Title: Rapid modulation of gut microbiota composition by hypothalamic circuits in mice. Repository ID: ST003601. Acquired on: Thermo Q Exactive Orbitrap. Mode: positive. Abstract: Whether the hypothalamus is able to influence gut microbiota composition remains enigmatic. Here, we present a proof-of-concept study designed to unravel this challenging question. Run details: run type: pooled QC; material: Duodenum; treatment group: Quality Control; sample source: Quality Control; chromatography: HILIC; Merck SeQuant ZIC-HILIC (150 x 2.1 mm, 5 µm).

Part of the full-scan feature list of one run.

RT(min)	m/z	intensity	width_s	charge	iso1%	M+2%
21.94	83.0580	3.2e5	80	-	-	-
21.94	230.2113	3.3e4	382	-	-	-
21.94	132.0032	2.7e4	328	-	-	-
21.99	141.1134	4.9e5	26	-	-	-
21.99	115.0502	2.3e4	61	-	-	-
22.05	116.0706	1.1e6	61	-	-	-
22.05	230.1749	2.4e4	42	-	-	-
22.21	114.0731	2.6e4	42	-	-	-
22.26	130.1590	8.6e5	67	-	-	-
22.26	114.0625	1.2e5	64	-	-	-
22.26	135.0028	7.6e4	93	-	-	-
22.26	267.9624	4.4e4	144	-	-	-
22.26	131.1292	2.7e4	45	-	-	-
22.26	373.3136	2.7e4	193	-	-	-
22.26	125.9388	2.4e4	96	-	-	-
22.26	390.2996	2.4e4	51	-	-	-
22.26	109.0717	2.3e4	38	-	-	-
22.31	144.9821	1.3e6	177	-	-	-
22.31	88.0757	8.7e5	38	-	-	-
22.31	141.1134	4.6e5	19	-	-	-
22.31	634.5404	9.1e4	563	-	-	-
22.31	158.9640	7.6e4	267	-	-	-
22.31	134.9664	3.1e4	157	-	-	-
22.31	250.9723	3.1e4	209	-	-	-
22.31	198.0044	3.0e4	32	-	-	-
22.31	257.9337	3.0e4	122	-	-	-
22.31	121.0688	2.8e4	29	-	-	-
22.31	164.9205	2.5e4	64	-	-	-
22.31	355.3396	2.3e4	45	-	-	-
22.31	202.1550	2.3e4	125	-	-	-
22.42	76.0394	5.4e5	38	-	-	-
22.42	114.0346	3.4e4	22	-	-	-
22.42	251.1851	2.6e4	93	-	-	-
22.42	230.1861	2.5e4	77	-	-	-
22.47	79.9898	4.8e5	26	-	-	-
22.47	174.1348	3.8e4	16	-	-	-
22.47	215.9797	2.8e4	148	-	-	-
22.47	165.1121	2.3e4	122	-	-	-
22.47	222.1124	2.3e4	32	-	-	-
22.52	155.9739	3.7e4	373	-	-	-
22.52	226.1647	2.6e4	99	-	-	-
22.58	223.9616	3.5e4	222	-	-	-
22.58	195.0055	2.8e4	196	-	-	-
22.58	227.0337	2.7e4	38	-	-	-
22.58	137.1073	2.6e4	279	-	-	-
22.58	122.5471	2.6e4	16	-	-	-
22.58	424.3053	2.4e4	45	-	-	-
22.63	197.0008	4.1e5	643	-	-	-
22.63	96.0444	1.5e5	646	-	-	-
22.63	209.9459	1.4e5	379	-	-	-
22.63	118.0663	1.3e5	13	-	-	-
22.63	172.0967	2.7e4	26	-	-	-
22.63	239.1488	2.5e4	77	-	-	-
22.79	72.0809	4.8e5	32	-	-	-
22.79	124.1001	4.6e5	26	-	-	-
22.79	91.0583	3.1e5	22	-	-	-
22.79	79.0431	5.5e4	26	-	-	-
22.79	138.1157	3.6e4	67	-	-	-
22.79	121.0819	3.1e4	22	-	-	-
22.79	77.0364	2.9e4	32	-	-	-
22.85	122.0844	1.0e6	19	-	-	-
22.85	139.1190	8.7e5	26	-	-	-
22.85	120.0655	8.3e5	35	1	6	-
22.85	146.0812	2.6e5	54	-	-	-
22.85	156.0720	2.3e5	26	-	-	-
22.85	94.0621	1.8e5	22	-	-	-
22.85	114.0623	1.6e5	54	-	-	-
22.85	70.0653	1.3e5	54	-	-	-
22.85	147.1127	1.3e5	35	-	-	-
22.85	133.0317	6.4e4	26	-	-	-
22.85	152.0541	4.1e4	38	-	-	-
22.85	129.1046	3.7e4	35	-	-	-
22.85	164.0918	3.5e4	119	-	-	-
22.85	295.2264	3.4e4	196	-	-	-
22.85	121.0841	3.3e4	22	-	-	-
22.85	137.1034	3.0e4	106	-	-	-
22.85	214.1186	2.5e4	26	-	-	-
22.85	136.1121	2.5e4	42	-	-	-
22.90	114.1000	3.8e4	13	-	-	-
22.90	158.0811	3.1e4	263	-	-	-
22.90	174.9533	2.9e4	148	-	-	-
23.01	74.0713	8.5e4	77	-	-	-
23.01	114.0732	3.7e4	67	-	-	-
23.01	128.1433	2.7e4	115	-	-	-
23.01	115.0726	2.5e4	84	-	-	-
23.01	369.2629	2.4e4	83	-	-	-
23.06	115.0695	1.0e6	292	-	-	-
23.06	130.1590	7.6e5	22	-	-	-
23.06	79.9898	6.0e5	74	-	-	-
23.06	72.0809	3.4e5	51	-	-	-
23.06	114.0623	1.5e5	86	-	-	-
23.06	83.0805	1.5e5	51	-	-	-
23.06	114.0987	6.0e4	58	-	-	-
23.06	95.0634	2.9e4	45	-	-	-
23.06	282.1193	2.3e4	109	-	-	-
23.22	227.9254	3.7e4	167	-	-	-
23.22	266.8766	2.9e4	122	-	-	-
23.22	174.1237	2.5e4	32	-	-	-
23.22	227.9161	2.4e4	42	-	-	-
23.27	164.9204	2.6e4	51	-	-	-
23.27	191.9281	2.5e4	48	-	-	-
23.27	173.1284	2.4e4	38	-	-	-
23.32	110.0600	1.0e5	19	-	-	-
23.32	208.1332	2.7e4	32	-	-	-
23.32	292.2267	2.4e4	32	-	-	-
23.38	175.9542	8.2e4	247	-	-	-
23.38	142.9386	3.7e4	199	-	-	-
23.38	243.9414	3.0e4	157	-	-	-
23.38	202.1437	2.8e4	99	-	-	-
23.38	222.1125	2.6e4	48	-	-	-
23.38	123.9714	2.5e4	45	-	-	-
23.38	172.0967	2.4e4	129	-	-	-
23.38	213.1232	2.3e4	19	-	-	-
23.43	144.9821	1.3e6	45	-	-	-
23.43	130.1591	8.8e5	97	-	-	-
23.43	141.1135	4.8e5	87	-	-	-
23.43	142.9480	8.2e4	183	-	-	-
23.43	83.0654	4.2e4	45	-	-	-
23.43	210.1124	4.0e4	145	-	-	-
23.43	286.6917	2.5e4	29	-	-	-
23.49	168.1230	1.6e5	643	-	-	-
23.49	69.0449	1.5e5	707	-	-	-
23.49	199.9172	3.2e4	173	-	-	-
23.49	180.0873	3.1e4	164	-	-	-
23.49	77.0426	2.8e4	19	-	-	-
23.49	137.1035	2.7e4	119	-	-	-
23.49	352.2956	2.6e4	100	-	-	-
23.54	300.2894	2.6e4	164	-	-	-
23.59	95.0635	3.1e4	32	-	-	-
23.59	121.0838	3.0e4	29	-	-	-
23.59	144.1383	2.7e4	125	-	-	-
23.70	75.0918	3.3e4	48	-	-	-
23.70	134.0634	2.3e4	125	-	-	-
23.75	228.0074	9.3e4	65	-	-	-
23.75	141.9834	8.5e4	61	-	-	-
23.75	182.1387	2.9e4	115	-	-	-
23.75	198.0043	2.7e4	58	-	-	-
23.75	208.1332	2.3e4	19	-	-	-
23.86	76.0394	6.4e5	26	-	-	-
23.86	83.0675	2.4e4	36	-	-	-
23.91	144.9822	1.2e6	39	-	-	-
23.91	88.0757	8.6e5	26	1	6	-
23.91	184.9856	6.2e5	58	1	5	39
23.91	139.9879	2.4e5	64	-	-	-
23.91	226.0120	2.3e5	45	1	9	-
23.91	199.0012	2.3e5	58	-	-	-
23.91	201.9757	1.9e5	90	-	-	-
23.91	181.0144	1.2e5	61	-	-	-
23.91	200.9967	9.4e4	45	-	-	-
23.91	243.0021	8.7e4	84	-	-	-
23.91	203.9712	8.0e4	61	-	-	-
23.91	211.9463	5.0e4	29	-	-	-
23.91	188.9785	3.9e4	39	-	-	-
23.91	217.9792	3.7e4	48	-	-	-
23.91	131.5335	3.4e4	55	-	-	-
23.91	95.0634	3.0e4	55	-	-	-
23.91	182.0222	2.8e4	65	-	-	-
23.91	138.0429	2.6e4	154	-	-	-
23.97	104.0706	1.0e6	247	-	-	-
23.97	72.0809	3.0e5	42	-	-	-
23.97	114.0623	1.4e5	135	-	-	-
23.97	118.0663	1.3e5	13	-	-	-
23.97	110.0600	1.1e5	16	-	-	-
23.97	128.1070	1.0e5	1009	-	-	-
23.97	215.1390	9.3e4	19	-	-	-
23.97	160.0757	8.0e4	58	-	-	-
23.97	111.0441	7.8e4	13	-	-	-
23.97	238.0991	5.9e4	411	-	-	-
23.97	215.9838	5.7e4	58	-	-	-
23.97	114.0989	4.7e4	97	-	-	-
23.97	114.0339	4.6e4	100	-	-	-
23.97	231.1702	4.1e4	132	-	-	-
23.97	192.0767	3.7e4	48	-	-	-
23.97	244.9975	3.6e4	71	-	-	-
23.97	140.1070	3.6e4	515	-	-	-
23.97	172.1331	3.2e4	502	-	-	-
23.97	212.1029	3.2e4	154	-	-	-
23.97	186.0761	3.1e4	161	-	-	-
23.97	202.1437	3.1e4	26	-	-	-
23.97	111.0203	3.0e4	45	-	-	-
23.97	183.1128	3.0e4	61	-	-	-
23.97	227.1388	2.8e4	39	-	-	-
23.97	174.9567	2.8e4	87	-	-	-
23.97	139.0947	2.8e4	90	-	-	-
23.97	189.1022	2.6e4	52	-	-	-
23.97	143.9586	2.6e4	52	-	-	-
24.02	183.0099	4.9e4	71	-	-	-
24.08	114.0731	3.0e4	64	-	-	-
24.08	130.0975	2.5e4	77	-	-	-
24.29	61.0399	2.2e5	26	-	-	-
24.29	353.2679	2.7e4	58	-	-	-
24.35	118.0663	1.0e5	13	-	-	-
24.35	81.0254	4.0e4	113	-	-	-
24.35	213.1233	3.9e4	39	-	-	-
24.40	104.0706	4.3e5	16	-	-	-
24.40	114.0742	2.5e4	48	-	-	-
24.45	144.9822	1.3e6	26	-	-	-
24.45	110.0600	9.8e4	45	-	-	-
24.45	156.1019	3.3e4	87	-	-	-
24.45	282.1196	2.6e4	48	-	-	-
24.51	76.0394	7.9e5	35	-	-	-
24.51	79.0430	2.5e4	35	-	-	-
24.56	104.0706	9.8e5	29	-	-	-
24.61	185.0921	3.0e4	109	-	-	-
24.61	121.0841	2.7e4	87	-	-	-
24.61	182.1387	2.3e4	39	-	-	-
24.67	109.0761	2.9e4	87	-	-	-
24.72	123.0553	6.8e5	119	-	-	-
24.72	141.1134	4.4e5	22	-	-	-
24.72	72.0809	3.2e5	55	-	-	-
24.72	114.0629	1.4e5	100	-	-	-
24.72	195.9935	5.0e4	116	-	-	-
24.72	114.0994	3.9e4	51	-	-	-
24.72	114.0336	3.2e4	273	-	-	-
24.72	216.0065	2.5e4	22	-	-	-
24.72	110.0270	2.5e4	67	-	-	-
24.77	79.9898	5.1e5	52	-	-	-
24.77	61.0399	2.2e5	22	-	-	-
24.77	225.2072	1.1e5	48	-	-	-
24.77	183.9888	6.4e4	221	-	-	-
24.77	376.3413	3.3e4	183	-	-	-
24.77	230.1749	2.3e4	19	-	-	-
24.83	83.0804	1.3e5	35	-	-	-
24.83	106.0394	2.5e4	99	-	-	-
24.83	438.3210	2.4e4	81	-	-	-
24.88	198.0042	2.5e4	32	-	-	-
24.93	96.0574	4.1e4	472	-	-	-
24.93	390.2996	2.6e4	125	-	-	-
24.99	110.0599	7.5e4	16	-	-	-
25.04	83.0680	3.6e4	74	-	-	-
25.04	80.0326	2.4e4	71	-	-	-
25.10	130.1590	8.0e5	19	-	-	-
25.10	141.1134	4.0e5	26	-	-	-
25.10	84.0574	3.6e5	77	-	-	-
25.10	83.0809	1.4e5	42	-	-	-
25.10	226.9360	5.6e4	67	-	-	-
25.10	218.9810	4.1e4	51	-	-	-
25.10	310.3100	3.2e4	193	-	-	-
25.10	189.8883	2.7e4	38	-	-	-
25.10	137.1073	2.6e4	61	-	-	-
25.10	174.1237	2.4e4	100	-	-	-
25.15	137.0458	1.3e6	87	-	-	-
25.15	116.0706	1.2e6	45	-	-	-
25.15	76.0394	6.0e5	45	-	-	-
25.15	190.1073	2.9e4	103	-	-	-
25.31	83.0396	1.2e5	22	-	-	-
25.31	134.0448	2.3e4	16	-	-	-
25.36	82.0481	6.6e5	173	-	-	-
25.36	79.9898	5.0e5	35	-	-	-
25.42	61.0399	2.5e5	51	-	-	-
25.63	182.9852	1.2e6	816	-	-	-
25.63	130.1590	7.1e5	13	-	-	-
25.63	79.9898	4.6e5	16	-	-	-
25.63	102.0914	3.6e5	266	-	-	-
25.63	83.0579	3.4e5	61	-	-	-
25.63	199.9753	2.5e5	257	-	-	-
25.63	198.0042	2.3e4	38	-	-	-
25.68	81.0478	1.2e5	13	-	-	-
25.68	328.9150	2.4e4	29	-	-	-
25.68	208.1332	2.3e4	96	-	-	-
25.84	74.0965	1.4e6	19	-	-	-
25.84	79.9898	4.6e5	13	-	-	-
25.84	94.0526	4.5e5	125	-	-	-
25.84	74.0601	4.4e5	32	-	-	-
25.84	141.1134	3.9e5	38	-	-	-
25.84	110.0600	7.4e4	58	-	-	-
25.84	240.9436	5.7e4	199	-	-	-
25.84	199.9172	4.1e4	218	-	-	-
25.84	103.0947	2.3e4	29	-	-	-
25.90	76.0394	4.9e5	16	-	-	-
25.95	104.0706	1.0e6	48	-	-	-
25.95	83.0398	1.3e5	22	-	-	-
25.95	83.0474	2.5e4	38	-	-	-
25.95	352.2960	2.3e4	83	-	-	-
26.00	217.1546	3.7e4	77	-	-	-
26.00	213.1232	3.2e4	38	-	-	-
26.11	72.0809	3.5e5	42	-	-	-
26.11	118.0662	3.1e4	45	-	-	-
26.11	639.5739	2.4e4	58	-	-	-
26.11	326.3050	2.3e4	138	-	-	-
26.16	74.0965	1.3e6	16	-	-	-
26.16	88.0757	6.0e5	138	-	-	-
26.16	83.0804	1.6e5	38	-	-	-
26.16	277.9218	1.0e5	218	-	-	-
26.16	95.0634	4.9e4	122	-	-	-
26.16	438.3210	3.0e4	292	-	-	-
26.16	85.0842	2.9e4	22	-	-	-
26.16	274.8658	2.5e4	135	-	-	-
26.22	76.0394	5.1e5	26	-	-	-
26.22	138.9953	6.7e4	154	-	-	-
26.22	114.0717	4.3e4	22	-	-	-
26.22	159.1241	2.3e4	83	-	-	-
26.27	82.0526	5.9e4	19	-	-	-
26.32	141.1135	3.9e5	74	-	-	-
26.32	114.0622	9.0e4	90	-	-	-
26.38	130.1591	7.5e5	154	-	-	-
26.38	123.0553	6.7e5	48	-	-	-
26.38	94.0526	5.0e5	32	-	-	-
26.38	79.9898	4.9e5	68	-	-	-
26.38	192.9445	3.9e5	244	-	-	-
26.38	266.8768	4.1e4	164	-	-	-
26.38	227.9255	3.8e4	241	-	-	-
26.38	172.1080	2.9e4	90	-	-	-
26.38	83.0758	2.6e4	26	-	-	-
26.38	301.8846	2.4e4	80	-	-	-
26.43	74.0601	3.8e5	32	-	-	-
26.43	369.2631	2.7e4	276	-	-	-
26.48	82.0526	6.3e4	13	-	-	-
26.48	81.0258	5.0e4	51	-	-	-
26.48	252.8998	2.7e4	205	-	-	-
26.48	362.8990	2.5e4	71	-	-	-
26.48	114.0996	2.5e4	39	-	-	-
26.59	102.0914	4.6e5	35	-	-	-
26.59	201.9909	7.0e4	408	-	-	-
26.64	148.9934	8.2e5	202	-	-	-
26.64	108.0682	5.1e5	112	-	-	-
26.64	94.0526	5.1e5	26	-	-	-
26.64	60.0447	2.6e5	546	-	-	-
26.64	224.0116	1.5e5	231	-	-	-
26.64	167.9225	7.9e4	167	-	-	-
26.64	141.9582	6.9e4	228	-	-	-
26.64	96.0574	5.6e4	51	-	-	-
26.64	215.9838	3.3e4	68	-	-	-
26.64	126.1277	2.8e4	55	-	-	-
26.64	222.1123	2.6e4	16	-	-	-
26.64	217.9792	2.6e4	35	-	-	-
26.64	164.1070	2.5e4	48	-	-	-
26.64	195.0054	2.4e4	13	-	-	-
26.70	137.0458	1.1e6	42	-	-	-
26.70	104.0706	6.2e5	32	-	-	-
26.70	76.0394	4.6e5	100	-	-	-
26.70	181.8993	7.2e4	161	-	-	-
26.70	106.0395	2.3e4	29	-	-	-
26.70	114.0342	2.3e4	23	-	-	-
26.75	115.0696	5.0e5	26	-	-	-
26.75	61.0399	2.6e5	71	-	-	-
26.75	223.9883	1.3e5	373	-	-	-
26.75	250.9028	8.6e4	128	-	-	-
26.75	81.0648	4.7e4	39	-	-	-
26.75	136.1121	2.6e4	23	-	-	-
26.75	132.0032	2.4e4	32	-	-	-
26.80	82.0481	8.2e5	93	-	-	-
26.80	123.0553	6.0e5	36	-	-	-
26.80	208.9184	2.0e5	170	-	-	-
26.80	83.0807	1.7e5	45	-	-	-
26.80	241.0017	1.4e5	228	-	-	-
26.80	110.0600	7.0e4	42	-	-	-
26.80	257.9337	3.9e4	196	-	-	-
26.80	223.8840	3.7e4	148	-	-	-
26.80	232.9886	2.9e4	138	-	-	-
26.86	348.0699	3.4e4	231	-	-	-
26.86	181.0971	2.7e4	116	-	-	-
26.86	104.0369	2.5e4	35	-	-	-
26.86	156.1019	2.4e4	58	-	-	-
27.02	104.0706	5.4e5	13	-	-	-
27.02	96.0637	4.0e5	68	-	-	-
27.02	81.0423	1.5e5	100	-	-	-
27.02	352.2963	2.7e4	23	-	-	-
27.02	330.2787	2.5e4	128	-	-	-
27.07	83.0808	1.8e5	13	-	-	-
27.07	82.0527	8.9e4	19	-	-	-
27.13	225.8810	2.6e4	116	-	-	-
27.13	171.9929	2.4e4	176	-	-	-
27.18	83.0580	4.1e5	61	-	-	-
27.18	66.0340	2.6e5	768	-	-	-
27.18	83.0396	1.7e5	32	-	-	-
27.18	174.9534	6.6e4	228	-	-	-
27.18	91.0884	2.4e4	26	-	-	-
27.18	480.3680	2.4e4	29	-	-	-
27.18	274.8657	2.3e4	26	-	-	-
27.24	102.0914	5.1e5	39	-	-	-
27.24	115.0696	4.7e5	22	-	-	-
27.24	72.0809	3.5e5	22	-	-	-
27.24	165.9255	1.8e5	196	-	-	-
27.24	191.9622	3.5e4	186	-	-	-
27.29	84.0574	6.3e5	48	-	-	-
27.29	83.0581	6.2e5	26	-	-	-
27.29	60.0447	3.1e5	39	-	-	-
27.29	114.0625	9.1e4	103	-	-	-
27.29	293.8956	6.7e4	154	-	-	-
27.29	81.0258	4.9e4	42	-	-	-
27.29	164.0919	2.9e4	23	-	-	-
27.29	393.2971	2.4e4	45	-	-	-
27.29	226.1017	2.3e4	67	-	-	-
27.29	149.9968	2.3e4	22	-	-	-
27.29	85.0761	2.3e4	48	-	-	-
27.40	84.0808	1.0e6	35	-	-	-
27.40	95.0636	5.7e4	119	-	-	-
27.40	134.9664	3.5e4	228	-	-	-
27.40	256.2634	3.1e4	19	-	-	-
27.40	341.9233	2.4e4	74	-	-	-
27.45	123.0553	5.6e5	16	-	-	-
27.45	114.0705	7.6e4	80	-	-	-
27.50	83.0396	1.9e5	13	-	-	-
27.50	195.1131	2.7e4	26	-	-	-
27.50	334.8217	2.5e4	39	-	-	-
27.56	189.8883	4.7e4	154	-	-	-
27.56	134.0712	3.2e4	555	-	-	-
27.61	232.9116	1.2e5	125	-	-	-
27.61	249.8439	5.5e4	135	-	-	-
